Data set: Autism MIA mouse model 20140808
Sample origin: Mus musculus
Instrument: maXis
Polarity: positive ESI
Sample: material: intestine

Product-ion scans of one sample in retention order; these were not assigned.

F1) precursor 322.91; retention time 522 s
strong (>30%): 58.87 192.88 268.42 269.93 269.97 274.89 289.92 291.40 294.41 300.90 301.91 308.42 311.56 315.91

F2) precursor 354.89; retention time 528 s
strong (>30%): 73.25 202.90 220.99 230.93 270.93 284.95 287.93 290.88 300.43 316.90 319.86 321.92 329.89 354.89

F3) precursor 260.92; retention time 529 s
strong (>30%): 152.55 154.94 161.48 163.96 164.96 200.13 211.96 215.25 216.45 231.46 234.88 234.95 244.94 246.13

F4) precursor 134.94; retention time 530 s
strong (>30%): 74.32 88.96 106.96 107.99 116.93 124.97 125.99 134.94
medium (5-30%): 72.72 97.99 99.46 110.97 111.96 134.98

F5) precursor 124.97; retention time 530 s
strong (>30%): 69.36 104.10 106.96 110.97 115.97 116.93 124.97
medium (5-30%): 110.70

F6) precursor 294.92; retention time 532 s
strong (>30%): 59.18 201.94 211.92 220.95 230.14 240.90 276.15 294.91
medium (5-30%): 234.92 244.93 257.94 258.91 259.91 277.15

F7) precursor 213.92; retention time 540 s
strong (>30%): 115.97 124.97 125.99 133.98 142.98
medium (5-30%): 97.96 106.96 120.93 134.48 135.97 163.96 168.98 173.46 191.94

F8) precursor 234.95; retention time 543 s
strong (>30%): 196.91 198.93 216.94 222.94 234.95
medium (5-30%): 100.99 125.94 158.93 166.12 176.90 197.97 217.94 218.94 221.92

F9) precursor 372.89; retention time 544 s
strong (>30%): 354.89 372.89
medium (5-30%): 212.91 248.94 281.91 290.91 300.41 318.87 320.48 322.38 322.95 336.87 355.88 356.88

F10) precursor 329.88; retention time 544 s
strong (>30%): 232.92 260.92 261.91 269.94 272.91 274.39 281.92 281.98 290.90 293.90 294.93 296.92 302.91 314.88

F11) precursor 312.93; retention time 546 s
strong (>30%): 258.90 276.91 277.91 294.92 296.92
medium (5-30%): 243.40 246.86 257.89 257.93 261.92 291.39 296.11 309.90 312.93

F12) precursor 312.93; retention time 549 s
strong (>30%): 276.91 294.92 299.90
medium (5-30%): 143.54 238.89 254.93 258.90 260.90 269.92 272.92 295.91 296.92 300.91 312.93

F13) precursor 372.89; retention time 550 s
strong (>30%): 354.89 372.89
medium (5-30%): 110.75 154.35 172.88 188.49 218.98 282.87 318.36 318.89 334.91 339.93 346.87 352.38

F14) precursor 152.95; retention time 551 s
strong (>30%): 64.17 106.99 107.48 113.00 116.93 119.01 121.97 122.00 131.92 133.98 134.94 135.94 136.93 152.95

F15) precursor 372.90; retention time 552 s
strong (>30%): 328.39 354.89 355.89 372.89
medium (5-30%): 198.96 227.41 260.93 290.91 305.88 307.84 314.93 336.87 347.96 351.88

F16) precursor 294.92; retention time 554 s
strong (>30%): 72.89 138.96 144.10 161.07 195.41 198.93 230.94 231.92 248.15 258.91 263.44 264.88 269.91 276.15

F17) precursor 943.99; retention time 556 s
strong (>30%): 944.00
medium (5-30%): 231.03 532.99 780.56 857.09 870.54 879.64 887.69 943.66 943.85 944.24
weak (<5%): 93.61 735.66 938.05

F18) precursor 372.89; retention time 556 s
strong (>30%): 198.98 222.92 263.98 266.95 307.84 315.45 318.86 336.87 338.87 350.87 354.88 354.93 356.55 372.90

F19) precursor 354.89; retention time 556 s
strong (>30%): 70.65 166.59 246.89 275.12 277.89 290.90 293.96 299.91 303.90 318.96 331.88 340.88 350.40 352.93

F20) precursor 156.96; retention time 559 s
strong (>30%): 97.96 106.96 106.99 116.97 124.98 125.47 133.98 134.98 142.98
medium (5-30%): 94.30 115.97 116.47 146.49 147.97

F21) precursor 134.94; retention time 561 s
strong (>30%): 97.96 106.96 115.97 116.93 124.97 134.94
medium (5-30%): 58.53 88.95 107.96 121.52 125.48 125.82 129.51 134.98

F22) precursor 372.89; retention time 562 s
strong (>30%): 136.00 200.95 292.88 318.86 336.87 351.38 351.40 354.89 355.88 359.36 372.89
medium (5-30%): 252.92 275.84 355.95

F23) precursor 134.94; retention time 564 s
strong (>30%): 97.96 98.46 124.97 134.97
medium (5-30%): 62.77 62.87 98.95 106.96 115.97 116.94 120.94 127.43 128.98
weak (<5%): 79.78

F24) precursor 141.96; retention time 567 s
strong (>30%): 82.56 110.98 123.02 132.00 133.98 134.48 141.97
medium (5-30%): 131.00

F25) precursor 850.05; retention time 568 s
strong (>30%): 628.74 684.23 688.76 698.74 726.21 766.65 786.67 808.01 812.63 850.04
medium (5-30%): 268.94 742.67 808.12 809.03

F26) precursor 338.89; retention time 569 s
strong (>30%): 244.09 254.88 257.57 268.92 281.87 288.90 290.90 299.90 300.89 300.91 303.88 311.88 314.92 321.89

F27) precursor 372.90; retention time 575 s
strong (>30%): 186.93 219.90 231.54 296.92 297.91 320.87 322.47 322.91 332.39 336.88 336.94 346.87 354.89 355.89

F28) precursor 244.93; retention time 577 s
strong (>30%): 149.94 159.54 191.94 201.95 203.91 212.91 221.93 224.45 230.93 232.43 232.95 236.94 239.94 241.44

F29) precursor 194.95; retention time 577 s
strong (>30%): 83.48 120.89 133.93 133.98 134.95 142.99 152.95 156.46 156.96 164.97 174.97 175.00 179.99 182.47

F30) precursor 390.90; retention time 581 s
strong (>30%): 132.97 201.13 253.87 271.87 300.41 308.89 310.87 337.86 348.07 350.86 352.86 360.22 368.86 375.87

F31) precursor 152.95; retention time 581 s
strong (>30%): 61.07 91.94 99.04 104.98 116.94 119.02 123.04 125.99 127.99 132.00 133.99 134.94 146.45 152.95

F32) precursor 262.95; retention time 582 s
strong (>30%): 131.07 132.11 140.08 170.05 198.93 216.90 221.41 230.93 244.93 244.99 246.13 247.12 249.94 262.93

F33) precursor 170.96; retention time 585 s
strong (>30%): 49.62 53.55 115.96 116.93 124.97 126.97 133.98 134.05 134.94 134.98 139.47 142.98 152.95 163.97

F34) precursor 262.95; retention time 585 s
strong (>30%): 150.91 174.97 194.42 198.93 199.17 206.87 226.93 228.12 244.93 246.13 246.93 249.09 249.93 259.94

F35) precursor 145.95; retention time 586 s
strong (>30%): 115.97 124.97 125.97 133.98 142.98
medium (5-30%): 85.21 86.04 106.96 109.99 116.47 116.97 130.01 130.13 134.48

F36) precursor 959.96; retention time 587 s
strong (>30%): 959.97
medium (5-30%): 636.68 774.60 798.64 823.84 844.72 851.97 854.12 879.27 917.11 924.61 948.35 958.04 960.10

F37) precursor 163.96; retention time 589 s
strong (>30%): 106.96 115.97 124.98 133.98 142.98
medium (5-30%): 98.97 107.46 125.46 125.97 127.47 134.94 143.05 143.98 156.95

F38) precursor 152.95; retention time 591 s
strong (>30%): 46.26 84.97 97.95 100.95 106.99 110.97 113.96 120.01 120.23 121.95 133.00 134.94 137.06 152.95

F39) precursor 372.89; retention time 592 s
strong (>30%): 222.42 228.14 262.38 317.39 332.39 336.88 339.88 343.87 346.87 354.89 355.89 356.89 362.51 372.91

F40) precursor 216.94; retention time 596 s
strong (>30%): 81.51 117.96 143.21 158.93 159.00 164.99 174.60 191.93 200.45 200.92 200.95 204.44 210.45 217.10

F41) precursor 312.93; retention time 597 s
strong (>30%): 197.43 206.91 215.89 258.90 260.89 262.43 276.90 278.92 281.40 293.90 294.92 295.92 308.92 312.93

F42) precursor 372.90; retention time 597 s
strong (>30%): 354.88 355.89 372.90
medium (5-30%): 160.83 252.05 261.88 278.86 318.86 329.40 331.35 336.88 352.89 356.89 373.21

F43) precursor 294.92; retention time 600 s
strong (>30%): 128.10 150.20 190.94 195.37 198.93 221.93 234.96 252.41 258.15 264.94 270.95 272.91 276.91 294.91

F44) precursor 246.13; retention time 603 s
strong (>30%): 109.09 118.96 127.03 186.92 212.15 219.93 221.92 222.92 228.94 229.97 230.93 236.46 240.43 242.44

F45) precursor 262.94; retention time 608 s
strong (>30%): 131.06 182.12 182.98 194.91 198.92 200.13 216.94 218.93 234.95 244.43 244.94 246.14 247.14 262.95

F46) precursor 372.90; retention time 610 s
strong (>30%): 137.85 144.08 157.09 240.02 278.95 282.38 290.89 312.38 336.87 344.89 354.69 354.89 355.88 357.25

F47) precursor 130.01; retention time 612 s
strong (>30%): 59.68 88.49 96.52 107.97 116.93 118.93 120.75 126.00
medium (5-30%): 52.75 70.49

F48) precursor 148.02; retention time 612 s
strong (>30%): 107.97 108.49 115.97 116.96 124.98 125.96 126.97 130.01 133.98 134.94 134.98
medium (5-30%): 107.46 128.02 143.48

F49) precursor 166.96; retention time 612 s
strong (>30%): 46.42 61.96 97.00 115.97 116.46 126.97 133.74 133.98 135.97 143.97 144.48 145.49 153.96 155.99

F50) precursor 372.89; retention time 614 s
strong (>30%): 77.08 200.97 231.92 283.94 298.90 310.86 318.02 318.87 320.89 336.87 338.89 354.89 355.89 359.89

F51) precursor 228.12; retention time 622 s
strong (>30%): 138.96 166.95 170.97 184.97 188.94 191.93 200.01 200.94 201.95 207.48 208.55 209.95 212.45 215.95

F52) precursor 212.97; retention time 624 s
strong (>30%): 115.97 124.97 133.98 134.97 142.98 143.49
medium (5-30%): 97.96 100.99 116.96 134.94 135.98 163.96 172.96 212.97

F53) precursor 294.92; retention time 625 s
strong (>30%): 186.92 193.10 194.92 214.12 221.93 234.99 236.41 258.43 260.92 268.93 269.91 270.42 278.90 294.93

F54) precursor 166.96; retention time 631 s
strong (>30%): 98.96 111.08 116.96 124.98 125.98 126.97 133.98 134.48 134.98 135.48 139.99 143.99 153.48 166.97

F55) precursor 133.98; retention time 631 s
strong (>30%): 97.96 115.97 116.94 133.98
medium (5-30%): 49.24 88.95 105.30 106.96 107.47 116.98 117.93 122.94 124.97 125.97

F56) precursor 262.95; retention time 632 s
strong (>30%): 200.13 218.93 228.13 244.94 246.13 246.16
medium (5-30%): 197.91 198.93 216.94 226.93 230.92 234.95 246.94 250.97

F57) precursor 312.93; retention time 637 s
strong (>30%): 233.90 294.92
medium (5-30%): 215.91 231.91 258.89 258.92 261.94 265.88 269.92 276.91 282.59 302.95 305.89 312.93

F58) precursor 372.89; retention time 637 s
strong (>30%): 180.95 198.95 316.87 336.88 345.38 346.77 349.28 354.89 355.89 356.93 372.90
medium (5-30%): 296.93 324.54 336.82

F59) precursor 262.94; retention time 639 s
strong (>30%): 200.13 216.94 224.92 228.12 234.95 244.93 246.13 262.94
medium (5-30%): 175.55 178.41 200.97 210.88 239.93 252.97

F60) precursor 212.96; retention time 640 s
strong (>30%): 106.96 133.98 142.99 172.97
medium (5-30%): 107.96 115.97 118.93 134.98 154.96 163.96 191.95 194.95 212.92 212.97

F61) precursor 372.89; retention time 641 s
strong (>30%): 197.95 214.92 234.36 240.93 318.88 321.89 329.90 332.92 336.87 346.39 353.80 354.89 355.87 361.29

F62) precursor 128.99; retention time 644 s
strong (>30%): 67.54 69.60 71.15 80.89 88.49 89.49 96.78 106.49 107.98 116.58 116.93 116.98 119.02 127.17

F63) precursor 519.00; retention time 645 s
strong (>30%): 246.47 422.85 429.39 438.86 440.84 443.82 467.83 468.12 480.47 480.50 489.48 498.49 506.69 510.08

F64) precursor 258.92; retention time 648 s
strong (>30%): 63.40 88.64 125.97 150.95 171.02 196.99 197.94 216.94 219.92 227.97 234.94 236.42 239.53 251.91

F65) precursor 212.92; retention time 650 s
strong (>30%): 115.97 133.98 142.98 163.96
medium (5-30%): 53.34 106.96 124.97 134.48 144.99 166.97 172.97 173.96 194.95 200.94

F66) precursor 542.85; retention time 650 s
strong (>30%): 224.83 248.97 324.81 332.88 428.85 447.79 482.79 498.49 507.47 508.00 508.49 510.50 518.27 519.00

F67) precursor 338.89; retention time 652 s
strong (>30%): 242.41 254.87 270.42 278.92 281.89 291.90 297.91 300.40 300.97 306.90 308.92 309.40 316.90 329.89

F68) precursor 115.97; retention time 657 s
strong (>30%): 76.34 97.99 110.98

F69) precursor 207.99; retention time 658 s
strong (>30%): 65.14 68.14 110.97 122.00 123.00 144.45 149.11 166.97 172.97 174.98 176.07 184.97 185.44 200.94

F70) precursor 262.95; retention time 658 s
strong (>30%): 145.28 158.42 166.62 166.97 198.94 200.13 210.45 216.94 234.95 244.42 244.93 252.93
medium (5-30%): 164.97 221.43

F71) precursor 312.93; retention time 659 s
strong (>30%): 258.90 260.85 269.92 276.91 294.92 295.93 308.91 310.40 312.93
medium (5-30%): 136.09 246.89 259.90 270.91 286.01

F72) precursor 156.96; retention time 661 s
strong (>30%): 106.96 106.99 124.97 133.98 142.98
medium (5-30%): 97.96 107.96 108.96 125.97 125.99 134.48 134.94 144.98 146.07

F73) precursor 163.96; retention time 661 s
strong (>30%): 97.96 115.97 124.97 125.98 133.98 134.98
medium (5-30%): 77.84 106.96 116.98 136.94 142.99 146.96 152.95 154.95

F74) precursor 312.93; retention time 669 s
strong (>30%): 187.92 258.92 266.91 276.91 276.95 277.91 281.89 290.89 291.39 294.91 295.92 299.87 299.92 312.93

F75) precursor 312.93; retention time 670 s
strong (>30%): 212.92 230.94 234.43 252.05 252.92 258.91 262.91 276.90 294.92 295.91 296.92 299.90 301.41 312.93

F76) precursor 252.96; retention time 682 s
strong (>30%): 198.93 216.94 234.95
medium (5-30%): 67.26 180.92 189.53 193.93 200.93 203.45 212.62 213.92 218.94 239.94 252.95

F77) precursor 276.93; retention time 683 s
strong (>30%): 44.98 142.01 162.94 180.94 198.95 215.94 216.94 217.98 230.93 234.95 236.96 253.42 260.91 262.44

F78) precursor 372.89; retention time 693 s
strong (>30%): 180.96 181.90 256.50 318.86 336.88 336.88 354.88 355.88 372.90
medium (5-30%): 320.88 332.86 340.93 352.90 356.89

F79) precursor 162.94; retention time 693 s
strong (>30%): 106.96 124.97 133.98 134.48 134.94 142.99
medium (5-30%): 97.96 115.97 116.47 124.66 125.47 134.97 136.95 152.00

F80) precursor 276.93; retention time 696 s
strong (>30%): 103.05 125.98 134.94 145.85 152.95 180.95 198.93 198.96 230.92 234.95 235.97 242.92 243.93 268.42

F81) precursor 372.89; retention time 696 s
strong (>30%): 194.94 288.91 292.86 295.93 300.15 315.38 316.65 319.87 338.89 354.88 355.89 356.88 370.89 372.90

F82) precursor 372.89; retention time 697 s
strong (>30%): 296.86 318.87 319.06 320.87 323.39 330.38 333.99 336.65 336.90 354.88 356.37 356.89 364.87 372.90

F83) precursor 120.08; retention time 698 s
strong (>30%): 66.86 97.29 116.93 120.08

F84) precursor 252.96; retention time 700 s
strong (>30%): 198.93 216.94 234.95
medium (5-30%): 130.09 166.05 205.80 214.94 218.94 231.45 231.93 235.95 236.94 239.93 252.96

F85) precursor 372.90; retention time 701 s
strong (>30%): 72.97 109.24 243.92 257.23 276.94 320.89 324.92 330.89 340.36 350.91 354.89 355.55 356.88 360.37

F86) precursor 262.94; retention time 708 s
strong (>30%): 213.93 216.94 218.95 222.94 234.95 244.93 253.92
medium (5-30%): 107.08 154.97 162.50 193.95 227.92 232.89 262.95

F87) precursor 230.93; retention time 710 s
strong (>30%): 125.94 126.81 160.97 172.97 180.46 182.03 182.93 186.93 191.94 193.92 194.92 200.95 212.92 230.92

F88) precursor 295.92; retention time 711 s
strong (>30%): 48.70 79.39 155.65 205.23 218.38 234.95 235.95 238.94 239.24 251.98 252.96 275.15 281.10 284.91

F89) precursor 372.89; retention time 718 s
strong (>30%): 134.94 270.38 281.77 291.40 318.87 319.86 323.51 336.87 346.88 352.87 354.89 354.93 356.88 372.89

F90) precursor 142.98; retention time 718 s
strong (>30%): 52.92 68.94 97.97 98.00 114.95 115.97 124.97 125.48 125.98 131.00 133.51 133.98 138.94 142.99

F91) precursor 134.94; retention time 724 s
strong (>30%): 106.96 115.97 116.93 124.97 134.95
medium (5-30%): 61.62 88.96 96.48 97.95 98.46 107.47 107.96 113.96 125.97
